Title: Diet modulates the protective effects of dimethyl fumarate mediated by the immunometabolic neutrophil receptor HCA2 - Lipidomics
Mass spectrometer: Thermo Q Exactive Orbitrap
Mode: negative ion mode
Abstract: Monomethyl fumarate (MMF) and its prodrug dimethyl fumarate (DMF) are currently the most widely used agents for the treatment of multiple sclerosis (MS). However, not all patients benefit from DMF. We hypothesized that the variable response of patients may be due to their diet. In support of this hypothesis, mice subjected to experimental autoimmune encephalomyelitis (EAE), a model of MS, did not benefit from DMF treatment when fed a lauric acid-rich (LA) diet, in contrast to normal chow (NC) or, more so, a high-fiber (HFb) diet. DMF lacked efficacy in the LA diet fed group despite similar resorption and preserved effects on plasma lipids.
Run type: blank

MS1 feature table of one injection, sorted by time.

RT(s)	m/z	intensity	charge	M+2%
1964	691.452	2.0e4	-	-
1964	797.850	1.7e4	-	-
1964	840.635	1.7e4	-	-
1965	760.862	3.3e4	-	-
1965	721.840	2.8e4	-	-
1965	723.435	2.1e4	-	-
1967	902.838	2.6e4	-	-
1967	828.768	2.1e4	-	-
1967	1333.143	2.0e4	-	-
1967	834.556	1.9e4	-	-
1967	685.866	1.8e4	-	-
1967	802.575	1.8e4	-	-
1968	992.774	2.5e4	-	-
1968	1069.798	2.0e4	-	-
1968	714.929	2.0e4	-	-
1968	1005.825	1.9e4	-	-
1969	1466.974	3.0e4	-	-
1969	688.430	2.4e4	-	-
1969	1003.833	2.2e4	-	-
1969	896.755	2.1e4	-	-
1971	1109.897	2.5e4	-	-
1971	976.766	2.4e4	-	-
1971	1044.753	2.3e4	-	-
1971	928.679	2.0e4	-	-
1972	448.873	2.4e4	-	-
1972	1184.962	2.2e4	-	-
1972	1051.777	2.1e4	-	-
1972	750.845	1.9e4	-	-
1973	1138.783	2.7e4	-	-
1973	1366.980	2.3e4	-	-
1975	1022.798	2.9e4	-	-
1975	812.604	2.5e4	-	-
1975	1260.740	2.4e4	-	-
1975	970.826	2.4e4	-	-
1975	760.779	2.1e4	-	-
1975	650.868	1.9e4	-	-
1976	700.478	7.5e4	-	-
1976	790.522	3.6e4	-	-
1976	1389.211	3.0e4	-	-
1976	1030.818	2.8e4	-	-
1976	479.803	2.5e4	-	-
1976	1408.739	2.5e4	-	-
1976	741.732	2.4e4	-	-
1976	555.839	1.8e4	-	-
1977	854.614	4.4e4	-	-
1977	799.554	3.6e4	-	-
1977	966.739	2.9e4	-	-
1977	729.512	2.5e4	-	-
1977	1472.736	2.4e4	-	-
1977	1215.803	2.4e4	-	-
1977	751.465	2.3e4	-	-
1977	393.172	2.3e4	-	-
1977	719.484	2.2e4	-	-
1977	701.446	2.1e4	-	-
1977	1119.763	2.0e4	-	-
1977	809.720	1.9e4	-	-
1977	757.543	1.8e4	-	-
1978	923.823	2.1e4	-	-
1978	1306.115	2.0e4	-	-
1978	725.431	1.7e4	-	-
1980	1037.826	3.4e4	-	-
1980	856.799	2.5e4	-	-
1980	799.823	2.4e4	-	-
1980	891.723	2.3e4	-	-
1980	935.800	2.0e4	-	-
1980	740.895	1.9e4	-	-
1981	770.865	3.5e4	-	-
1981	838.851	2.2e4	-	-
1983	492.916	2.5e4	-	-
1983	753.854	2.5e4	-	-
1983	1112.739	1.8e4	-	-
1984	827.586	3.8e4	-	-
1984	1147.817	2.8e4	-	-
1984	1032.812	2.3e4	-	-
1984	821.841	2.2e4	-	-
1984	763.491	2.1e4	-	-
1984	718.445	1.9e4	-	-
1984	714.928	1.9e4	-	-
1984	1180.729	1.9e4	-	-
1984	767.869	1.9e4	-	-
1984	439.102	1.7e4	-	-
1985	783.837	2.9e4	-	-
1985	850.904	2.6e4	-	-
1985	1065.997	2.1e4	-	-
1985	1223.026	1.9e4	-	-
1987	741.732	2.1e4	-	-
1987	855.617	2.1e4	-	-
1987	500.853	1.9e4	-	-
1987	672.907	1.8e4	-	-
1988	867.856	3.3e4	-	-
1988	1217.780	2.6e4	-	-
1988	812.604	2.5e4	-	-
1988	976.766	2.2e4	-	-
1988	780.879	1.9e4	-	-
1989	902.838	2.6e4	-	-
1989	1005.826	2.6e4	-	-
1991	1133.799	2.9e4	-	-
1991	1003.832	2.4e4	-	-
1991	900.648	2.3e4	-	-
1991	1051.775	2.3e4	-	-
1991	1128.897	2.0e4	-	-
1991	840.635	1.9e4	-	-
1991	519.150	1.9e4	-	-
1991	1286.773	1.8e4	-	-
1992	779.827	4.6e4	-	-
1992	756.541	3.8e4	-	-
1992	1306.116	3.4e4	-	-
1992	662.382	3.2e4	-	-
1992	1210.991	2.9e4	-	-
1992	919.811	2.6e4	-	-
1992	964.743	2.5e4	-	-
1992	516.796	2.5e4	-	-
1992	639.837	2.4e4	-	-
1992	1342.743	2.3e4	-	-
1992	783.105	2.0e4	-	-
1992	938.709	2.0e4	-	-
1992	497.788	1.9e4	-	-
1993	1124.767	3.2e4	-	-
1995	718.445	2.3e4	-	-
1995	1333.142	1.9e4	1	-
1996	983.788	2.7e4	-	-
1996	1400.701	2.4e4	-	-
1996	1305.113	2.2e4	-	-
1996	1212.993	2.0e4	-	-
1996	649.859	1.9e4	-	-
1997	1134.795	3.3e4	-	-
1997	928.679	2.3e4	-	-
1997	964.824	2.3e4	-	-
1997	692.447	2.2e4	-	-
1997	1057.782	2.1e4	-	-
1997	1206.769	2.0e4	-	-
1997	808.881	2.0e4	-	-
1998	878.851	3.4e4	-	-
1998	330.964	2.9e4	-	-
1998	851.823	2.8e4	-	-
1998	784.536	2.8e4	-	-
1998	719.484	2.3e4	-	-
1998	1060.761	2.3e4	-	-
1998	1039.820	2.1e4	-	-
1998	1108.895	2.0e4	-	-
1998	933.826	1.9e4	-	-
1998	956.710	1.9e4	-	-
2000	1066.807	3.6e4	-	-
2000	769.764	2.4e4	-	-
2000	799.823	2.1e4	-	-
2000	636.760	2.1e4	-	-
2001	910.677	2.5e4	-	-
2001	1026.814	2.5e4	-	-
2001	1215.803	2.5e4	-	-
2001	668.843	2.2e4	-	-
2001	473.091	2.1e4	-	-
2001	1196.735	2.0e4	-	-
2001	1268.055	1.9e4	-	-
2002	1326.732	3.3e4	-	-
2002	595.860	2.3e4	-	-
2002	855.834	2.1e4	-	-
2002	889.829	2.0e4	-	-
2002	565.836	2.0e4	-	-
2004	775.811	2.0e4	-	-
2005	1210.991	3.0e4	1	-
2005	1027.831	2.9e4	-	-
2005	1065.996	2.2e4	-	-
2005	1540.712	2.0e4	-	-
2005	602.849	1.9e4	-	-
2007	1127.900	2.6e4	-	-
2007	970.825	2.2e4	-	-
2007	1163.801	2.1e4	-	-
2007	688.429	1.9e4	-	-
2008	1250.709	3.0e4	-	-
2008	1150.798	2.6e4	-	-
2008	821.842	1.8e4	-	-
2008	916.631	1.7e4	-	-
2009	1037.825	3.8e4	-	-
2009	1486.752	2.9e4	-	-
2009	976.847	2.1e4	-	-
2009	1071.822	2.0e4	-	-
2009	724.908	1.7e4	-	-
2010	896.837	2.6e4	-	-
2010	1217.776	2.4e4	-	-
2012	1364.791	2.7e4	-	-
2012	1766.949	2.5e4	-	-
2012	1566.966	2.5e4	-	-
2012	697.400	2.5e4	-	-
2013	1003.833	2.6e4	-	-
2013	635.844	2.1e4	-	-
2013	869.850	2.1e4	-	-
2013	668.843	1.8e4	-	-
2013	452.151	1.8e4	-	-
2015	672.447	3.5e4	-	-
2015	480.955	1.8e4	-	-
2015	393.172	1.7e4	-	-
2016	1001.811	2.9e4	-	-
2016	1032.729	2.5e4	-	-
2016	966.740	2.2e4	-	-
2017	840.872	2.7e4	-	-
2017	674.886	2.6e4	-	-
2017	987.798	2.4e4	-	-
2017	720.826	2.4e4	-	-
2017	595.860	2.2e4	-	-
2017	821.499	2.1e4	-	-
